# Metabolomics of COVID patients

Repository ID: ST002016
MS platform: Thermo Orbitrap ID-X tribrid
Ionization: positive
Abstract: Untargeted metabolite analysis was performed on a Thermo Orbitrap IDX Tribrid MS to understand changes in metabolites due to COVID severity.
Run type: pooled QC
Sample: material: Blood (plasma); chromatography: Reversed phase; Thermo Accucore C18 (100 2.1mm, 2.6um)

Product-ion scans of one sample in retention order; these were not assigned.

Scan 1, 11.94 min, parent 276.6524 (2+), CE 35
73.0648, 31
77.0881, 21
84.9597, 100
97.0649, 50
104.1071, 24
115.0753, 40
123.0803, 41
149.0233, 53
172.9750, 25
235.1688, 27
240.7733, 22
245.0327, 36
259.9234, 25
278.1916, 52
278.2462, 23
281.1942, 21
314.6499, 22
374.1544, 25

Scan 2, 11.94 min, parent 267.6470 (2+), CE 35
81.0699, 35
95.0855, 50
104.1069, 71
109.1011, 30
112.9909, 55
123.0415, 40
123.0804, 37
129.5242, 95
131.0014, 32
138.5293, 51
148.5318, 93
149.0335, 47
157.5370, 100
158.0390, 64
181.0832, 63
184.0729, 94
259.1422, 37
269.1728, 45

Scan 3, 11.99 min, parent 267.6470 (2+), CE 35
83.0856, 45
95.0855, 42
104.1069, 68
109.1012, 66
112.9910, 41
123.0416, 70
129.5243, 54
148.5321, 58
157.5371, 100
158.0387, 49
181.0833, 93
184.0730, 69
237.0786, 48
237.1097, 43
239.0585, 65
269.1726, 80
269.2088, 41
269.2474, 36

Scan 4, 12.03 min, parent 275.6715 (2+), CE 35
83.0857, 18
86.0964, 39
104.1069, 100
129.5242, 43
140.5432, 58
149.5483, 89
150.0491, 19
150.5476, 18
156.5564, 21
157.5371, 15
158.5533, 17
173.5343, 15
184.0729, 40
198.9673, 21
242.0637, 27
259.6491, 58
260.1502, 25
280.0798, 22

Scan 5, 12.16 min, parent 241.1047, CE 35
55.0542, 43
57.0700, 47
69.0698, 46
81.0701, 51
83.0857, 42
93.0367, 46
97.0649, 35
105.0335, 36
109.1011, 89
121.1011, 62
123.0804, 81
125.0963, 40
150.9940, 32
172.0507, 34
181.0343, 100
195.0498, 33
214.0349, 38
241.1041, 71

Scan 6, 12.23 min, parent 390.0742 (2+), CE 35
91.0575, 2
132.0031, 3
146.0188, 2
167.0552, 6
184.0729, 2
239.0944, 5
279.0034, 3
288.0520, 3
291.9726, 7
295.0597, 3
301.9934, 4
316.0565, 2
345.9829, 16
353.0645, 7
353.5667, 3
390.0742, 100
429.0375, 3
503.0560, 3

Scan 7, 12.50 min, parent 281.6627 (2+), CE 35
83.0855, 52
95.0855, 57
104.1069, 88
109.1012, 51
112.9909, 58
123.0804, 52
129.5244, 100
138.5294, 48
148.5322, 61
157.5371, 94
158.0389, 55
184.0731, 98
209.0785, 71
236.9191, 46
267.9628, 49
283.1884, 48
283.2253, 69
283.2631, 97

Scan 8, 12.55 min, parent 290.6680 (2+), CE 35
104.1069, 55
140.5430, 35
149.5483, 100
158.5535, 30
163.0065, 34
165.0223, 17
165.9936, 16
181.0168, 80
183.0325, 17
199.0274, 54
242.0633, 17
244.9787, 42
262.9893, 78
268.6636, 26
277.6686, 17
280.0793, 21
281.0002, 26
292.2056, 16

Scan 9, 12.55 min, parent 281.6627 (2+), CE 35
81.0699, 46
83.0856, 51
95.0855, 58
104.1069, 83
109.1011, 63
138.5295, 85
145.5372, 53
157.5372, 51
166.5425, 49
173.5504, 54
184.0730, 88
209.0784, 79
209.9569, 67
283.1878, 58
283.2253, 70
283.2629, 100
291.1698, 48
298.1777, 60

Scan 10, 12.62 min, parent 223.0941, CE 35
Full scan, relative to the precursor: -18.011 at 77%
55.0544, 41
56.9648, 100
81.0699, 34
86.9008, 26
89.9252, 28
91.0543, 91
92.0577, 35
95.0856, 52
100.9539, 27
100.9909, 64
109.1013, 60
109.8880, 27
123.0804, 43
151.0478, 25
165.0075, 30
179.0018, 34
197.0118, 64

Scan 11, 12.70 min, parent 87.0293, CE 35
53.0387, 5
55.0543, 100
57.0336, 1
57.0700, 1
59.0493, 4

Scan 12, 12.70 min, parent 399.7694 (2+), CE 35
86.0964, 19
124.9997, 6
163.0156, 8
173.5364, 5
184.0725, 4
295.1940, 5
313.2049, 12
321.2097, 100
322.2130, 24
339.2201, 56
340.2234, 16
353.2351, 3
419.2552, 7
420.2596, 3
478.3286, 86
479.3318, 34
480.3363, 4
504.3443, 9

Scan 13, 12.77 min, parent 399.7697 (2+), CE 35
86.0965, 17
124.9996, 8
163.0155, 9
184.0732, 5
313.2050, 8
321.2097, 17
322.2137, 4
331.2153, 7
339.2202, 100
340.2237, 26
353.2357, 25
354.2393, 7
357.2310, 8
419.2545, 7
478.3289, 77
479.3322, 32
480.3349, 7
504.3442, 7

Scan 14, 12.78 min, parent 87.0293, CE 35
53.0387, 4
55.0543, 100
57.0336, 1
57.0700, 1
59.0492, 5

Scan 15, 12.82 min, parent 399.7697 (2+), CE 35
86.0966, 17
124.9998, 8
163.0155, 12
184.0733, 5
313.2051, 8
321.2101, 20
322.2142, 4
331.2155, 9
339.2204, 100
340.2239, 30
353.2361, 28
354.2397, 8
357.2308, 7
419.2557, 7
478.3291, 85
479.3325, 33
480.3343, 4
504.3449, 7

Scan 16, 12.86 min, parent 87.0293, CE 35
53.0387, 4
55.0543, 100
57.0336, 1
57.0699, 1
59.0492, 5

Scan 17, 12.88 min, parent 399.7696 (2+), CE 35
86.0964, 16
124.9996, 6
163.0153, 10
184.0732, 4
313.2047, 8
321.2097, 16
331.2151, 7
339.2201, 100
340.2236, 27
353.2358, 29
354.2390, 8
357.2306, 7
419.2551, 7
478.3287, 82
479.3318, 33
480.3352, 4
504.3446, 6
505.3470, 4

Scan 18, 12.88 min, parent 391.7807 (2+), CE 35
86.0964, 31
149.0229, 66
150.0264, 40
294.9863, 19
303.9911, 30
315.0051, 21
315.9905, 27
319.1942, 81
323.2430, 53
324.2446, 35
329.9895, 23
337.2042, 39
341.2534, 32
464.3139, 29
464.3496, 24
478.3281, 100
479.3333, 34
488.2981, 28

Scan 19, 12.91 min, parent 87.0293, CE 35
53.0386, 5
55.0543, 100
57.0335, 1
57.0699, 2
59.0492, 4

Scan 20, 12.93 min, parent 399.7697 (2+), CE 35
86.0964, 16
124.9996, 8
163.0152, 10
184.0729, 5
313.2045, 9
321.2097, 19
322.2129, 4
331.2151, 8
339.2200, 100
340.2234, 28
353.2357, 29
354.2391, 7
357.2303, 8
419.2551, 7
478.3286, 87
479.3318, 36
480.3352, 6
504.3441, 9

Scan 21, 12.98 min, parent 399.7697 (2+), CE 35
86.0964, 18
124.9996, 7
163.0152, 11
184.0728, 5
313.2045, 7
321.2096, 17
322.2132, 4
331.2153, 8
339.2200, 100
340.2233, 31
353.2357, 28
354.2393, 7
357.2303, 8
419.2553, 7
478.3286, 89
479.3318, 34
504.3446, 8
505.3484, 4

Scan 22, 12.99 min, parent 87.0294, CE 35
53.0387, 4
55.0543, 100
57.0336, 1
57.0700, 2
59.0493, 4

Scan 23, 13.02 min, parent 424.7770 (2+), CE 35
123.0415, 3
123.1166, 2
124.9997, 5
163.0154, 7
181.0834, 2
184.0729, 5
197.0784, 3
341.2346, 3
343.1939, 100
344.1972, 31
345.2078, 6
361.2041, 3
447.2868, 7
478.3274, 7
479.3325, 3
506.3599, 63
507.3633, 27
508.3662, 4

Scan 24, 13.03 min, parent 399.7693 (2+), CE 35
86.0964, 16
124.9996, 8
163.0154, 11
184.0731, 4
313.2048, 10
321.2101, 17
322.2132, 5
331.2154, 8
339.2202, 100
340.2236, 27
353.2359, 28
354.2393, 8
357.2310, 8
419.2552, 7
478.3289, 86
479.3322, 32
480.3348, 5
504.3447, 9

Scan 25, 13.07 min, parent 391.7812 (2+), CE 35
86.0965, 32
149.0231, 54
150.0264, 27
319.1946, 66
320.1988, 16
323.2427, 71
324.2449, 30
325.2411, 14
336.9958, 16
337.2047, 22
341.2530, 34
342.2555, 21
358.9967, 15
464.3131, 42
465.3143, 16
478.3288, 100
479.3315, 30
488.2983, 16

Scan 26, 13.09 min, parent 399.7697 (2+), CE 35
86.0964, 16
124.9996, 7
163.0152, 10
184.0730, 4
313.2047, 7
321.2097, 17
322.2136, 4
331.2151, 8
339.2200, 100
340.2234, 26
353.2358, 26
354.2390, 8
357.2304, 6
419.2552, 7
478.3285, 83
479.3315, 33
480.3344, 4
504.3442, 7

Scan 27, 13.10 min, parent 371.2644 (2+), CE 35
86.0974, 18
91.0584, 37
104.1078, 12
180.9586, 12
197.0783, 14
198.9700, 34
215.0885, 12
216.9808, 25
264.2713, 28
268.2657, 14
285.0132, 40
286.0124, 15
355.0734, 46
356.0746, 30
362.2631, 50
362.7636, 18
371.2683, 100
387.2802, 16

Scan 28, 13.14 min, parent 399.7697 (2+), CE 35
86.0964, 18
124.9996, 8
163.0154, 10
313.2048, 9
321.2100, 18
322.2133, 6
331.2151, 7
339.2201, 100
340.2234, 26
353.2358, 29
354.2390, 7
357.2303, 6
419.2552, 8
478.3287, 85
479.3319, 33
480.3347, 5
504.3442, 8
505.3480, 5

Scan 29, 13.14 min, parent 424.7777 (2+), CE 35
95.0855, 2
124.9995, 5
163.0153, 6
173.5337, 2
181.0257, 2
184.0731, 3
341.2368, 2
343.1939, 100
344.1973, 28
345.2050, 3
361.2040, 4
424.7773, 2
447.2867, 4
478.3302, 3
506.3601, 56
507.3633, 24
508.3664, 3
526.3290, 2

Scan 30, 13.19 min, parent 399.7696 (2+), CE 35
86.0965, 18
124.9997, 8
163.0153, 13
313.2048, 10
321.2098, 18
322.2133, 6
331.2153, 8
339.2200, 100
340.2234, 27
353.2357, 34
354.2391, 9
357.2307, 7
419.2553, 8
478.3285, 83
479.3317, 35
480.3343, 5
504.3441, 9
505.3473, 4

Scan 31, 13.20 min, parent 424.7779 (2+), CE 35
123.0416, 2
124.9996, 6
163.0154, 8
184.0731, 4
341.2361, 3
343.1942, 100
344.1974, 31
345.2054, 3
361.2047, 10
362.2077, 3
371.1861, 2
375.2207, 5
424.7775, 3
447.2869, 5
478.3294, 3
506.3603, 66
507.3638, 23
508.3674, 3

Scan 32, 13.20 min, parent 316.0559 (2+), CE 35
84.9597, 4
91.0573, 9
149.0443, 6
231.0552, 4
251.0421, 5
251.5419, 5
279.0463, 7
279.5465, 4
281.0004, 4
285.0643, 5
285.0952, 7
288.0522, 7
288.5519, 7
316.0557, 100
325.0610, 5
325.5610, 5
326.0597, 4
429.0380, 4

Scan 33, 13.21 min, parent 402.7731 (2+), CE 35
124.9994, 9
163.0151, 8
184.0730, 5
295.1944, 9
313.2048, 22
325.2022, 6
327.2166, 100
328.2188, 22
342.2407, 5
343.2686, 20
345.2255, 7
357.0123, 5
361.2794, 14
362.2589, 12
371.2642, 32
419.2567, 6
478.3288, 99
479.3321, 25

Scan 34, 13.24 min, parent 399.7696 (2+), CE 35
86.0966, 15
124.9997, 9
163.0154, 11
184.0732, 4
313.2046, 8
321.2098, 20
322.2134, 5
331.2151, 8
339.2200, 100
340.2234, 28
353.2357, 28
354.2393, 7
357.2309, 10
419.2551, 8
478.3283, 84
479.3316, 30
480.3343, 5
504.3440, 7

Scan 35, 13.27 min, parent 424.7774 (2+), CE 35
123.0414, 2
124.9996, 7
163.0153, 7
181.0254, 2
184.0730, 3
282.6410, 2
341.2358, 2
343.1939, 100
344.1972, 32
345.2063, 3
361.2046, 4
424.7757, 2
447.2864, 5
448.2898, 2
478.3288, 3
506.3600, 54
507.3634, 25
508.3660, 2

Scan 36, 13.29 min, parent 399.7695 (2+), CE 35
86.0966, 17
124.9997, 8
163.0155, 10
184.0731, 5
313.2045, 8
321.2101, 17
322.2134, 6
331.2155, 8
339.2202, 100
340.2235, 28
353.2359, 27
354.2394, 8
357.2310, 7
419.2550, 6
478.3287, 83
479.3319, 32
480.3353, 6
504.3438, 9

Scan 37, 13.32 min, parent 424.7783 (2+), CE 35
124.9995, 6
163.0153, 7
181.0254, 3
184.0729, 4
282.6414, 3
341.2356, 2
343.1938, 100
344.1972, 32
345.2057, 3
361.2043, 13
362.2078, 3
375.2201, 6
447.2861, 7
478.3283, 2
506.3599, 66
507.3631, 25
508.3658, 4
526.3278, 2

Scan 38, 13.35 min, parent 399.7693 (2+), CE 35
86.0965, 17
124.9997, 9
163.0154, 9
184.0730, 4
295.1945, 7
313.2047, 15
320.1977, 4
321.2099, 100
322.2134, 23
339.2202, 59
340.2238, 16
353.2357, 4
419.2555, 7
478.3289, 87
479.3325, 37
480.3350, 6
504.3434, 6
505.3479, 5

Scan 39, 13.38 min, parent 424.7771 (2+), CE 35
124.9996, 5
163.0154, 8
181.0252, 2
184.0728, 3
282.6417, 2
295.1512, 2
323.2255, 2
341.2357, 2
343.1938, 100
344.1973, 30
345.2071, 3
361.2039, 3
424.7777, 2
447.2863, 6
478.3300, 2
506.3599, 55
507.3635, 23
508.3672, 3

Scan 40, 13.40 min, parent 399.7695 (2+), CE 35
86.0964, 20
124.9997, 6
163.0154, 11
184.0729, 6
313.2052, 7
321.2100, 15
322.2134, 6
331.2155, 8
339.2202, 100
340.2237, 32
353.2359, 26
354.2391, 8
357.2308, 8
419.2559, 8
478.3289, 91
479.3321, 37
480.3357, 6
504.3447, 7

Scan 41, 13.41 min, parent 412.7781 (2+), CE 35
91.0542, 7
124.9995, 7
163.0154, 10
267.1202, 6
301.1406, 5
319.1942, 100
320.1974, 23
321.2096, 23
321.2612, 12
337.2045, 34
338.2085, 7
339.2198, 11
341.2355, 6
347.1871, 7
478.3289, 7
504.3449, 12
506.3600, 69
507.3636, 29

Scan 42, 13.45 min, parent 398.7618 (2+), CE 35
86.0965, 20
124.9997, 8
163.0154, 12
313.2052, 7
319.1943, 22
320.1979, 8
321.2102, 8
331.2157, 6
337.2048, 69
338.2082, 18
339.2202, 52
351.2203, 20
352.2239, 5
353.2357, 14
419.2553, 7
478.3289, 100
479.3321, 23
504.3447, 6

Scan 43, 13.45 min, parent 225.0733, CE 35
56.9649, 100
67.0544, 42
81.0701, 53
91.0543, 78
92.0578, 48
93.0699, 43
95.0856, 39
100.9909, 44
107.0855, 42
109.1012, 39
123.0802, 45
132.9032, 44
137.0960, 48
146.9965, 44
165.0071, 35
179.0015, 74
197.0120, 70
225.0732, 46

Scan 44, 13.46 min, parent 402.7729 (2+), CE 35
124.9997, 5
163.0156, 6
184.0731, 6
198.9674, 4
216.9781, 5
264.2684, 7
327.2168, 100
328.2198, 22
345.2280, 9
359.2428, 14
361.2795, 19
362.2591, 17
371.2644, 56
375.2960, 7
387.2788, 4
419.2567, 5
478.3291, 84
479.3328, 16

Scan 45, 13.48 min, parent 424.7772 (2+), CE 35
95.0855, 2
123.0414, 2
124.9996, 5
163.0152, 6
181.0260, 2
184.0730, 2
323.2254, 2
341.2362, 2
343.1941, 100
344.1974, 28
345.2077, 3
361.2047, 3
365.1916, 1
447.2868, 4
478.3286, 2
506.3604, 52
507.3638, 21
508.3665, 3

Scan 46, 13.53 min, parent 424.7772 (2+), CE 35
123.0415, 2
124.9996, 5
163.0152, 8
173.5331, 2
184.0727, 4
237.1089, 2
323.2252, 2
337.1613, 2
341.2360, 3
343.1940, 100
344.1973, 31
345.2077, 4
361.2050, 4
447.2866, 4
478.3269, 2
506.3170, 2
506.3604, 57
507.3638, 20

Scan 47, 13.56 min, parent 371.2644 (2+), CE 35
86.0973, 30
91.0578, 17
104.1076, 18
184.0742, 17
198.9692, 52
216.9802, 51
230.9953, 16
258.0433, 27
264.2707, 29
265.2740, 34
356.0737, 35
362.7635, 100
363.2642, 29
372.7718, 21
373.0427, 22
378.7752, 22
387.7829, 27
541.4481, 14

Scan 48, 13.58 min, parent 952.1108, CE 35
95.1132, 31
99.0244, 32
104.1070, 47
128.1518, 42
155.8703, 46
158.9708, 42
162.1279, 47
184.0732, 100
254.9886, 53
256.3029, 54
285.7000, 56
352.9052, 58
479.8976, 53
592.5684, 53
620.7847, 60
899.1390, 64

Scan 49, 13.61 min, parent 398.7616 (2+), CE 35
86.0965, 25
124.9997, 10
163.0155, 18
313.2050, 10
319.1944, 19
320.1979, 15
321.2094, 12
337.2047, 58
338.2082, 44
339.2200, 73
340.2240, 13
351.2206, 16
352.2235, 13
353.2355, 20
400.3934, 10
478.3289, 100
479.3323, 64
480.3354, 14

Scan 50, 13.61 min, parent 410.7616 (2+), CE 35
91.0543, 8
124.9997, 4
163.0153, 5
184.0731, 3
300.1960, 2
319.1945, 6
320.2583, 14
337.2050, 2
343.1941, 41
344.1974, 39
345.2009, 6
412.3208, 100
412.3926, 5
420.2584, 3
478.3289, 22
479.3323, 27
480.3347, 7
504.3444, 4

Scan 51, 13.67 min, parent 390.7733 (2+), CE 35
86.0965, 17
149.0232, 100
163.0155, 8
167.0340, 6
295.1955, 6
303.2171, 50
304.2195, 22
305.2191, 6
312.9600, 9
313.2043, 8
321.2275, 64
322.2302, 29
323.2248, 7
328.9729, 5
335.2445, 5
419.2562, 8
478.3292, 92
479.3326, 24

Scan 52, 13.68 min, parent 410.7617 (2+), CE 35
91.0542, 7
124.9996, 4
163.0152, 4
184.0730, 2
300.1959, 3
319.1943, 8
320.2583, 13
343.1941, 41
344.1974, 39
345.2011, 6
412.3209, 100
412.3926, 5
419.2552, 2
420.2589, 2
478.3292, 21
479.3325, 26
480.3352, 7
504.3449, 4

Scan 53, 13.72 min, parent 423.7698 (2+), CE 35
124.9995, 6
163.0153, 9
173.5361, 4
282.6414, 5
302.0212, 6
321.2095, 7
343.1938, 100
344.1969, 13
367.1941, 6
368.1970, 6
369.2093, 39
370.2123, 7
445.2716, 5
478.3286, 33
479.3327, 15
504.3443, 54
505.3482, 16
526.3298, 5

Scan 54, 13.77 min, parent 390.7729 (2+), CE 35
86.0964, 20
124.9996, 5
149.0230, 93
163.0152, 14
167.0338, 11
173.5359, 6
184.0729, 6
303.2166, 59
304.2191, 25
313.2045, 10
321.2272, 81
322.2294, 28
323.2260, 10
335.2437, 7
346.9862, 5
419.2566, 9
478.3287, 100
479.3318, 25

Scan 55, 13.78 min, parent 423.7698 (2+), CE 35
124.9998, 8
163.0155, 10
184.0730, 5
302.0215, 6
321.2095, 8
343.1939, 100
344.1973, 16
367.1936, 5
368.1967, 5
369.2095, 36
370.2133, 5
445.2721, 5
478.3287, 32
479.3317, 10
504.3444, 56
505.3482, 9
506.3599, 6
526.3294, 4

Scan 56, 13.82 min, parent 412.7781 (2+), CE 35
91.0542, 6
124.9996, 7
163.0152, 10
301.1413, 6
319.1942, 100
320.1977, 30
321.2096, 13
321.2617, 9
337.2048, 36
338.2084, 9
339.2198, 8
341.2359, 7
347.1872, 10
347.2253, 6
447.2864, 8
478.3295, 8
506.3603, 76
507.3639, 28

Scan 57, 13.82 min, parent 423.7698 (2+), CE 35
124.9996, 7
163.0153, 9
184.0732, 5
302.0210, 10
339.2193, 5
343.1939, 100
344.1971, 14
361.2041, 12
367.1942, 7
369.2097, 45
370.2133, 6
375.2209, 5
478.3289, 34
479.3328, 10
504.3447, 69
505.3476, 14
506.3593, 6
526.3300, 5

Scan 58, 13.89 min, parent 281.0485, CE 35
57.0700, 53
81.0699, 39
83.0859, 37
84.9597, 53
95.0855, 53
119.0855, 38
149.0229, 42
150.0265, 39
192.9108, 80
193.0823, 36
210.9216, 93
220.9058, 100
226.8936, 47
234.9218, 40
238.9159, 70
240.9092, 51
249.1097, 45
252.9330, 77

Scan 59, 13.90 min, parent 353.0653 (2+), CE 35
91.0581, 11
149.0458, 15
167.0565, 5
182.9601, 5
207.9922, 9
236.0234, 6
279.5488, 6
280.0483, 8
288.0542, 4
288.5540, 10
289.0536, 7
310.0247, 4
316.5582, 20
317.0573, 21
317.5587, 5
354.5668, 100
355.0221, 5
430.0420, 4

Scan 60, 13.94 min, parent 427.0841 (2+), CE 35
91.0573, 3
161.0292, 3
167.0551, 5
203.1274, 2
225.0425, 4
239.0944, 9
288.0511, 2
316.0547, 2
353.0650, 2
373.0294, 3
390.0738, 2
427.0835, 100
429.0368, 4
436.0894, 9
436.5892, 6
503.0559, 5
559.0660, 6
633.0829, 5

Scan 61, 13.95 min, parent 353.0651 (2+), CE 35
91.0581, 15
167.0564, 16
182.9601, 4
207.9920, 7
236.0234, 6
288.5542, 8
289.0531, 9
295.5620, 6
296.0608, 5
316.5586, 14
317.0574, 15
317.5577, 8
354.5667, 100
355.0660, 3
373.0318, 6
374.0331, 4
504.0620, 4
505.0589, 4

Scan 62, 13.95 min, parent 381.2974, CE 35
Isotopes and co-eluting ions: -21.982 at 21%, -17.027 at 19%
71.0520, 7
81.0699, 8
95.0856, 11
109.0649, 8
109.1012, 18
123.0415, 11
193.0833, 8
209.0785, 12
223.0954, 8
265.2716, 18
276.9856, 7
283.9922, 7
285.9891, 10
292.9991, 14
321.1676, 8
328.0013, 7
349.1622, 10
381.2971, 100

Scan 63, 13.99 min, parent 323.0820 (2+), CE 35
91.0574, 19
167.0554, 26
181.0169, 18
184.0040, 9
199.0275, 77
201.0434, 14
213.0433, 20
217.0383, 30
239.0440, 13
239.0946, 31
262.9893, 36
277.0052, 13
281.0002, 100
282.0035, 11
295.0158, 43
313.0626, 21
323.0814, 95
443.0895, 14

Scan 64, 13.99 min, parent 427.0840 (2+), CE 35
111.0442, 2
123.0415, 2
149.0448, 3
161.0295, 5
173.5343, 3
225.0431, 3
239.0949, 2
285.0085, 2
288.0524, 2
299.0613, 2
316.0550, 4
324.3261, 2
355.0186, 3
427.0837, 100
485.0458, 4
559.0623, 3
560.0630, 3
633.0837, 3

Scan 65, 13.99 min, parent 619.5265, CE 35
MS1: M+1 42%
619.4088, 1
619.5267, 100

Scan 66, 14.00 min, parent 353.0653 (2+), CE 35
91.0581, 13
105.0739, 3
167.0566, 15
182.9601, 4
207.9921, 7
236.0236, 5
239.0965, 3
288.5547, 8
289.0536, 8
295.5623, 5
316.0581, 4
316.5584, 15
317.0238, 4
317.0574, 17
317.5562, 5
354.5668, 100
373.0321, 4
430.0410, 3

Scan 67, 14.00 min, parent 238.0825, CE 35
56.9647, 3
61.0105, 3
73.0468, 59
74.0464, 15
74.0501, 14
77.0415, 3
84.9599, 4
91.0573, 30
92.0568, 11
92.0607, 10
107.0521, 12
108.0519, 3
122.0961, 3
179.9959, 3
208.0318, 5
223.0636, 3
224.0641, 42
238.0797, 100

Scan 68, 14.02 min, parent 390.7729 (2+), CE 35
86.0964, 19
124.9997, 5
149.0229, 80
163.0151, 10
167.0338, 4
266.9818, 4
295.1931, 4
303.2165, 54
304.2194, 23
305.2147, 8
313.2048, 8
321.2271, 70
322.2293, 34
323.2250, 10
419.2566, 9
478.3287, 100
479.3320, 28
502.3263, 4

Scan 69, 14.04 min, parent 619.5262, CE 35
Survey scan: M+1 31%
619.5266, 100

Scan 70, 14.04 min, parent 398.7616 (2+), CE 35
86.0965, 22
124.9997, 10
163.0154, 12
313.2047, 8
314.2079, 6
319.1942, 100
320.1977, 79
321.2083, 15
337.2048, 31
338.2082, 25
339.2188, 11
384.2720, 9
400.3004, 7
400.3933, 8
419.2553, 6
478.3289, 66
479.3323, 78
480.3349, 19

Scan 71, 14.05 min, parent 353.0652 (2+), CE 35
91.0583, 12
105.0741, 4
167.0571, 12
182.9604, 4
207.9926, 7
236.0243, 6
288.5561, 6
289.0548, 8
296.0630, 5
316.0580, 4
316.5593, 15
317.0241, 3
317.0586, 16
317.5583, 5
333.0716, 3
354.5681, 100
373.0334, 3
430.0441, 3

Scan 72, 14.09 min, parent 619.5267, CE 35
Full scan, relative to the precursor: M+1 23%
619.5265, 100

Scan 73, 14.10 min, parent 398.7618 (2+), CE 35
86.0965, 26
124.9997, 14
163.0155, 17
184.0732, 8
319.1942, 33
320.1976, 31
337.2046, 99
338.2082, 89
339.2179, 17
351.2201, 34
352.2238, 25
400.3007, 11
400.3926, 11
419.2547, 8
420.2589, 10
478.3286, 79
479.3319, 100
480.3347, 24

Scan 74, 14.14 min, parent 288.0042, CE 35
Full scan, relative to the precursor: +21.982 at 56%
60.0808, 40
116.9870, 58
119.0855, 53
163.0719, 35
171.9931, 100
173.1034, 36
238.2445, 38
